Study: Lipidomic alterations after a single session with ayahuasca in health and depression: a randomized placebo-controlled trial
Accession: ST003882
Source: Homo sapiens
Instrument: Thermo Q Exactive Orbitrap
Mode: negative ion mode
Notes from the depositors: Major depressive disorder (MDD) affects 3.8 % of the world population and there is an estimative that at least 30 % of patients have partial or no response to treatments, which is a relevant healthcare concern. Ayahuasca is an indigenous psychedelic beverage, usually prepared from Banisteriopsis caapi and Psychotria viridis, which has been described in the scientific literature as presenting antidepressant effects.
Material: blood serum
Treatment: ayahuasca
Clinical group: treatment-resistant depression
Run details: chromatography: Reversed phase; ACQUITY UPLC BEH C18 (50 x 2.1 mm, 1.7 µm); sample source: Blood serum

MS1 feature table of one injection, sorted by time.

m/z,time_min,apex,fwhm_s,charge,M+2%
208.945,0.08,2.3e5,15,-,-
415.234,0.13,9.1e4,4,-,-
465.431,0.13,9.0e4,4,-,-
152.986,0.14,1.6e5,15,-,-
504.857,0.14,1.5e5,5,-,-
131.035,0.14,9.6e4,15,-,-
155.108,0.14,9.3e4,13,-,-
325.311,0.14,9.2e4,6,-,-
252.915,0.15,4.6e5,6,-,-
426.880,0.15,3.9e5,9,1,-
191.020,0.15,2.5e5,8,-,-
262.953,0.15,1.5e5,6,-,-
257.176,0.15,9.5e4,7,-,-
268.946,0.15,9.4e4,10,-,-
340.931,0.16,3.1e5,5,-,-
216.909,0.16,2.5e5,6,-,-
418.908,0.16,1.6e5,5,-,-
174.937,0.16,1.4e5,9,-,-
113.024,0.16,9.8e4,4,-,-
333.156,0.16,9.7e4,9,-,-
412.840,0.16,9.3e4,14,-,-
252.924,0.18,1.5e5,8,-,-
125.900,0.20,3.1e5,10,-,-
214.833,0.20,1.4e5,24,-,-
196.902,0.20,9.2e4,26,-,-
208.946,0.21,2.0e5,13,-,-
187.134,0.22,1.1e5,9,-,-
208.925,0.24,2.0e5,19,-,-
303.145,0.24,8.9e4,21,-,-
288.916,0.25,4.3e5,7,-,-
272.884,0.25,1.6e5,25,-,-
225.113,0.25,9.3e4,11,-,-
223.798,0.26,1.7e5,39,-,-
521.843,0.27,1.8e5,17,-,-
286.925,0.27,1.5e5,9,-,-
350.850,0.27,1.1e5,29,-,-
232.936,0.27,1.1e5,8,-,-
504.831,0.27,1.1e5,17,-,-
225.796,0.27,9.3e4,36,-,-
127.897,0.28,1.1e5,39,-,-
388.879,0.28,9.8e4,15,-,-
286.929,0.30,1.5e5,9,-,-
352.857,0.31,2.7e5,22,-,-
426.853,0.32,3.0e5,20,1,-
598.821,0.32,1.2e5,22,-,-
424.856,0.33,5.7e5,19,-,-
125.900,0.33,2.2e5,10,-,-
413.874,0.33,1.9e5,22,-,-
212.835,0.33,1.3e5,23,-,-
520.844,0.35,4.9e5,20,-,-
445.863,0.35,2.5e5,15,-,-
347.878,0.36,4.1e5,20,-,-
470.828,0.36,1.1e5,26,-,-
360.948,0.37,1.4e5,15,-,-
353.857,0.37,1.0e5,8,-,-
431.991,0.37,9.4e4,14,-,-
490.851,0.38,2.7e5,18,-,-
512.838,0.38,1.8e5,29,-,-
432.988,0.38,1.3e5,15,-,-
406.936,0.39,2.8e5,20,-,-
358.952,0.39,2.4e5,29,-,-
688.713,0.39,1.6e5,18,-,-
408.933,0.39,1.4e5,15,-,-
600.818,0.39,9.7e4,21,-,-
574.803,0.39,9.2e4,26,-,-
414.871,0.41,4.3e5,18,1,-
550.860,0.41,1.2e5,25,-,-
610.790,0.41,1.1e5,22,1,-
236.992,0.41,9.1e4,17,-,-
494.828,0.42,1.6e5,29,-,-
450.843,0.42,1.6e5,21,-,-
552.767,0.42,1.4e5,27,-,-
690.710,0.42,9.9e4,20,-,-
229.108,0.42,9.1e4,11,-,-
550.769,0.43,3.5e5,20,-,-
628.747,0.43,3.5e5,20,-,-
350.873,0.43,9.4e4,22,-,-
237.950,0.44,2.4e5,20,-,-
376.944,0.44,1.8e5,19,-,-
492.849,0.44,1.5e5,20,-,-
315.935,0.44,1.2e5,9,-,-
568.828,0.44,1.0e5,20,-,-
436.929,0.44,9.3e4,4,-,-
413.824,0.44,9.2e4,20,-,-
236.953,0.47,3.2e5,17,-,-
573.805,0.47,9.0e4,29,-,-
295.920,0.48,5.6e5,16,-,-
451.875,0.48,2.3e5,11,1,32
394.863,0.48,1.0e5,18,-,-
125.900,0.49,2.5e5,10,-,-
547.863,0.49,2.4e5,12,1,24
433.955,0.49,1.7e5,16,-,-
188.898,0.50,2.2e5,15,-,-
378.941,0.50,9.0e4,18,-,-
572.805,0.52,2.0e5,29,-,-
434.861,0.53,5.3e5,30,-,-
190.895,0.53,1.5e5,16,-,-
230.935,0.53,1.4e5,14,-,-
529.852,0.53,9.0e4,12,-,-
218.963,0.55,9.6e4,40,-,-
141.011,0.56,1.1e5,15,-,-
357.975,0.56,9.5e4,14,-,-
175.954,0.56,9.0e4,12,-,-
546.259,0.57,1.7e5,14,1,-
458.010,0.57,1.7e5,12,-,-
356.977,0.57,1.4e5,17,-,-
452.072,0.57,1.3e5,18,-,-
385.971,0.59,1.9e5,15,-,-
125.900,0.59,1.8e5,12,-,-
316.926,0.59,1.1e5,24,-,-
355.978,0.60,5.6e5,17,-,-
278.001,0.60,4.3e5,18,-,-
307.993,0.60,3.4e5,17,1,-
435.861,0.61,1.7e5,26,-,-
519.240,0.63,1.1e5,32,-,-
130.992,0.64,2.4e5,11,-,-
653.267,0.64,9.6e4,4,-,-
209.969,0.65,3.2e5,12,-,-
382.029,0.65,1.2e5,18,-,-
617.737,0.66,5.7e5,4,2,-
661.253,0.66,1.7e5,4,2,-
474.854,0.66,1.6e5,15,-,-
205.989,0.66,1.5e5,4,-,-
302.010,0.66,1.4e5,4,-,-
398.031,0.66,1.3e5,4,-,-
225.070,0.68,2.7e5,4,-,-
240.019,0.68,1.9e5,4,-,-
239.075,0.68,1.2e5,4,-,-
225.060,0.68,1.1e5,6,-,-
125.043,0.68,1.0e5,23,-,-
534.821,0.68,1.0e5,15,-,-
140.972,0.68,1.0e5,5,-,-
169.929,0.69,5.8e5,10,-,-
336.040,0.69,2.0e5,6,2,-
141.011,0.69,1.8e5,9,-,-
158.975,0.69,1.7e5,10,-,-
376.891,0.69,1.3e5,20,-,-
481.045,0.69,1.2e5,5,-,-
523.726,0.69,1.2e5,5,-,-
115.921,0.69,1.2e5,13,-,-
332.884,0.69,1.0e5,23,-,-
418.913,0.69,8.9e4,8,-,-
299.006,0.70,4.4e5,12,-,-
141.053,0.70,3.2e5,12,-,-
396.931,0.70,2.9e5,7,-,-
414.887,0.70,2.2e5,11,1,-
254.623,0.70,2.2e5,4,2,-
336.964,0.70,2.1e5,7,-,-
276.943,0.70,1.5e5,5,-,-
148.970,0.70,1.2e5,8,-,-
336.910,0.70,1.1e5,9,-,-
194.940,0.70,1.0e5,11,-,-
305.024,0.71,3.8e5,5,-,-
381.009,0.71,1.1e5,9,-,-
165.005,0.72,4.1e5,6,-,-
141.022,0.72,2.9e5,10,-,-
269.901,0.72,1.8e5,3,-,-
230.916,0.72,1.5e5,3,-,-
254.982,0.73,2.9e5,6,-,-
191.020,0.75,5.7e5,3,-,-
181.000,0.75,5.5e5,5,-,-
383.153,0.75,5.4e5,5,-,-
140.986,0.75,5.1e5,5,-,-
132.954,0.75,4.7e5,5,-,-
663.943,0.75,4.1e5,3,-,-
174.041,0.75,3.7e5,3,-,-
214.874,0.75,3.7e5,3,-,-
243.087,0.75,3.6e5,5,-,-
525.071,0.75,3.6e5,6,-,-
241.108,0.75,3.5e5,6,-,-
189.077,0.75,3.3e5,5,-,-
260.873,0.75,3.3e5,4,-,-
197.082,0.75,3.0e5,6,-,-
257.140,0.75,2.6e5,6,-,-
455.138,0.75,2.5e5,5,-,-
197.808,0.75,2.5e5,3,-,-
376.791,0.75,2.2e5,5,-,-
409.163,0.75,2.1e5,4,-,-
243.123,0.75,1.6e5,8,-,-
426.054,0.75,1.5e5,4,-,-
283.918,0.76,5.2e5,3,-,-
196.966,0.76,5.1e5,3,-,-
147.968,0.76,5.1e5,3,-,-
212.877,0.76,4.9e5,3,-,-
281.897,0.76,4.8e5,3,-,-
196.843,0.76,4.7e5,3,-,-
192.958,0.76,4.3e5,6,-,-
579.865,0.76,4.2e5,3,-,-
217.108,0.76,4.0e5,6,-,-
161.045,0.76,3.8e5,6,-,-
157.050,0.76,3.7e5,5,-,-
385.169,0.76,3.7e5,5,-,-
198.840,0.76,3.5e5,3,-,-
199.097,0.76,3.5e5,6,-,-
318.831,0.76,3.4e5,3,-,-
691.975,0.76,3.2e5,3,-,-
361.921,0.76,3.2e5,4,-,-
140.006,0.76,2.8e5,5,-,-
387.166,0.76,2.6e5,5,-,-
436.746,0.76,2.2e5,5,-,-
281.973,0.76,2.2e5,7,-,-
188.056,0.76,2.2e5,3,-,-
259.083,0.76,2.0e5,6,-,-
124.015,0.76,2.0e5,3,-,-
345.155,0.76,2.0e5,5,-,-
247.083,0.76,2.0e5,4,-,-
107.050,0.76,2.0e5,5,-,-
567.209,0.76,2.0e5,3,-,-
201.041,0.76,2.0e5,3,-,-
494.706,0.76,1.8e5,3,-,-
153.092,0.76,1.1e5,11,-,-
150.887,0.77,5.1e5,5,-,-
227.093,0.77,5.1e5,5,-,-
143.035,0.77,5.0e5,6,-,-
437.145,0.77,4.9e5,3,-,-
201.077,0.77,4.6e5,6,-,-
202.997,0.77,4.5e5,5,-,-
312.972,0.77,4.4e5,5,-,-
259.119,0.77,4.1e5,5,-,-
231.087,0.77,4.0e5,6,-,-
136.892,0.77,4.0e5,4,-,-
159.066,0.77,3.9e5,9,-,-
194.927,0.77,3.9e5,3,-,-
133.992,0.77,3.8e5,5,-,-
294.815,0.77,3.7e5,5,-,-
273.098,0.77,3.6e5,6,-,-
219.087,0.77,3.5e5,4,-,-
159.030,0.77,3.4e5,4,-,-
385.150,0.77,3.4e5,3,-,-
401.087,0.77,3.3e5,4,-,-
215.129,0.77,3.3e5,4,-,-
217.072,0.77,3.2e5,5,-,-
246.947,0.77,3.2e5,3,-,-
257.103,0.77,3.1e5,5,-,-
218.104,0.77,2.8e5,4,-,-
177.040,0.77,2.8e5,5,-,-
188.006,0.77,2.7e5,5,-,-
273.135,0.77,2.6e5,6,-,-
230.997,0.77,2.6e5,3,-,-
352.773,0.77,2.5e5,6,-,-
231.123,0.77,2.5e5,6,-,-
323.021,0.77,2.4e5,6,-,-
242.176,0.77,2.2e5,6,-,-
171.831,0.77,1.8e5,5,-,-
255.822,0.77,1.7e5,5,-,-
125.097,0.77,1.7e5,10,-,-
562.997,0.77,1.5e5,6,-,-
238.892,0.77,1.4e5,6,-,-
173.045,0.78,5.4e5,5,-,-
413.200,0.78,5.3e5,4,-,-
149.045,0.78,5.1e5,2,-,-
425.053,0.78,4.5e5,7,-,-
292.818,0.78,4.4e5,5,-,-
117.019,0.78,4.3e5,4,-,-
167.837,0.78,4.2e5,5,-,-
425.117,0.78,4.1e5,3,-,-
169.834,0.78,4.1e5,6,-,-
215.092,0.78,4.0e5,6,-,-
203.092,0.78,3.6e5,5,-,-
229.108,0.78,3.5e5,4,-,-
287.113,0.78,3.4e5,5,-,-
136.863,0.78,3.0e5,6,-,-
127.076,0.78,2.5e5,6,-,-
210.842,0.78,2.4e5,4,-,-
116.035,0.78,2.3e5,4,-,-
191.056,0.78,2.3e5,6,-,-
133.014,0.78,2.3e5,5,-,-
445.208,0.78,2.2e5,4,-,-
427.050,0.78,2.2e5,8,-,-
251.981,0.78,2.1e5,9,-,-
137.024,0.78,1.8e5,9,-,-
126.987,0.78,1.8e5,4,-,-
266.804,0.79,5.0e5,4,-,-
178.963,0.79,4.9e5,9,-,-
315.145,0.79,4.5e5,6,-,-
176.901,0.79,4.5e5,6,-,-
181.051,0.79,4.3e5,4,-,-
256.920,0.79,4.1e5,7,-,-
182.032,0.79,3.9e5,6,-,-
593.130,0.79,3.6e5,3,-,-
243.160,0.79,3.1e5,5,-,-
220.941,0.79,3.0e5,4,-,-
207.012,0.79,2.7e5,8,-,-
175.061,0.79,2.6e5,6,-,-
227.129,0.79,2.4e5,7,-,-
279.870,0.79,2.2e5,4,-,-
335.050,0.79,1.8e5,3,-,-
227.165,0.79,1.6e5,4,-,-
334.896,0.80,5.5e5,2,-,-
371.190,0.80,4.1e5,4,-,-
290.906,0.80,3.4e5,2,-,-
160.999,0.80,2.1e5,4,-,-
412.874,0.80,1.9e5,3,-,-
258.917,0.80,1.8e5,7,-,-
127.040,0.80,1.8e5,7,-,-
141.092,0.80,1.2e5,23,-,-
357.192,0.80,1.0e5,3,-,-
223.985,0.82,5.3e5,4,-,-
270.898,0.82,5.1e5,9,-,-
185.082,0.82,4.9e5,7,-,-
330.956,0.82,4.2e5,3,-,-
267.124,0.82,4.1e5,4,-,-
131.071,0.82,3.2e5,7,-,-
135.045,0.82,2.7e5,11,-,-
406.936,0.82,1.9e5,2,-,-
290.883,0.82,1.8e5,2,-,-
125.900,0.82,1.7e5,9,-,-
282.948,0.82,1.5e5,8,-,-
519.240,0.82,1.5e5,3,-,-
301.078,0.82,1.4e5,10,-,-
230.916,0.82,1.3e5,4,-,-
372.886,0.82,1.0e5,6,-,-
142.910,0.82,1.0e5,7,-,-
137.036,0.83,2.6e5,4,-,-
172.098,0.83,2.5e5,5,-,-
291.008,0.83,2.2e5,9,-,-
395.189,0.83,2.1e5,4,-,-
327.143,0.83,1.9e5,4,-,-
149.061,0.83,1.8e5,6,-,-
433.955,0.83,1.1e5,5,-,-
121.944,0.84,5.7e5,7,-,-
159.103,0.84,2.8e5,7,-,-
140.913,0.84,1.8e5,14,-,-
188.898,0.84,1.2e5,5,-,-
117.056,0.85,3.7e5,7,-,-
209.969,0.85,3.2e5,6,-,-
141.061,0.85,2.2e5,15,-,-
594.324,0.85,1.3e5,4,-,-
613.332,0.85,1.3e5,4,-,-
389.076,0.85,1.2e5,22,-,-
173.118,0.87,2.0e5,7,-,-
274.105,0.87,1.8e5,6,-,-
114.936,0.87,1.4e5,13,-,-
250.031,0.87,9.0e4,4,-,-
141.011,0.88,4.2e5,7,-,-
148.980,0.88,2.1e5,4,-,-
287.150,0.88,2.0e5,6,-,-
145.087,0.88,1.9e5,7,-,-
311.223,0.88,1.8e5,12,-,-
253.031,0.88,1.6e5,7,-,-
228.160,0.88,1.3e5,5,-,-
188.018,0.88,1.3e5,5,-,-
185.129,0.88,1.1e5,4,-,-
373.010,0.88,9.9e4,13,-,-
262.990,0.89,4.4e5,7,-,-
311.140,0.89,4.0e5,6,1,-
185.118,0.89,2.5e5,23,-,-
140.972,0.89,2.3e5,18,-,-
101.061,0.89,1.8e5,10,-,-
163.076,0.89,1.5e5,6,-,-
197.963,0.89,1.4e5,6,-,-
340.967,0.89,1.4e5,5,-,-
199.134,0.89,1.4e5,14,-,-
147.963,0.89,1.0e5,7,-,-
335.033,0.89,9.7e4,4,-,-
277.156,0.89,9.1e4,4,-,-
230.028,0.89,9.0e4,3,-,-
247.014,0.90,1.6e5,6,-,-
306.027,0.90,1.6e5,29,-,-
148.991,0.90,9.7e4,8,-,-
157.012,0.90,9.5e4,6,-,-
387.026,0.91,4.9e5,32,-,-
165.092,0.91,3.2e5,5,-,-
215.129,0.91,2.5e5,6,-,-
243.171,0.91,1.6e5,4,-,-
469.029,0.91,1.2e5,25,-,-
305.037,0.91,1.1e5,6,-,-
151.026,0.93,4.3e5,4,-,-
141.011,0.93,3.8e5,21,-,-
449.150,0.93,3.5e5,4,1,-
447.134,0.93,3.4e5,5,-,-
236.105,0.93,2.8e5,4,-,-
375.179,0.93,2.6e5,4,-,-
498.930,0.93,2.3e5,4,-,-
701.412,0.93,1.9e5,4,-,-
187.134,0.93,1.7e5,10,-,-
221.155,0.93,1.5e5,4,-,-
329.233,0.93,1.3e5,7,-,-
515.286,0.93,1.2e5,4,-,-
315.181,0.93,1.1e5,6,-,-
473.240,0.93,1.0e5,4,-,-
313.239,0.93,9.6e4,16,-,-
283.192,0.93,8.9e4,10,-,-
195.139,0.94,2.7e5,5,-,-
219.034,0.94,1.6e5,5,-,-
249.150,0.94,1.3e5,6,-,-
400.146,0.94,1.2e5,4,-,-
178.095,0.94,1.2e5,24,-,-
340.125,0.94,1.2e5,5,-,-
155.108,0.94,1.0e5,28,-,-
260.980,0.94,1.0e5,4,-,-
243.062,0.95,5.3e5,5,-,-
279.039,0.95,4.6e5,5,-,-
131.035,0.95,4.0e5,6,-,-
306.058,0.95,3.4e5,5,-,-
321.080,0.95,3.1e5,5,-,-
418.913,0.95,2.6e5,30,-,-
298.990,0.95,1.2e5,4,-,-
221.012,0.95,1.0e5,4,-,-
199.038,0.96,5.1e5,5,-,-
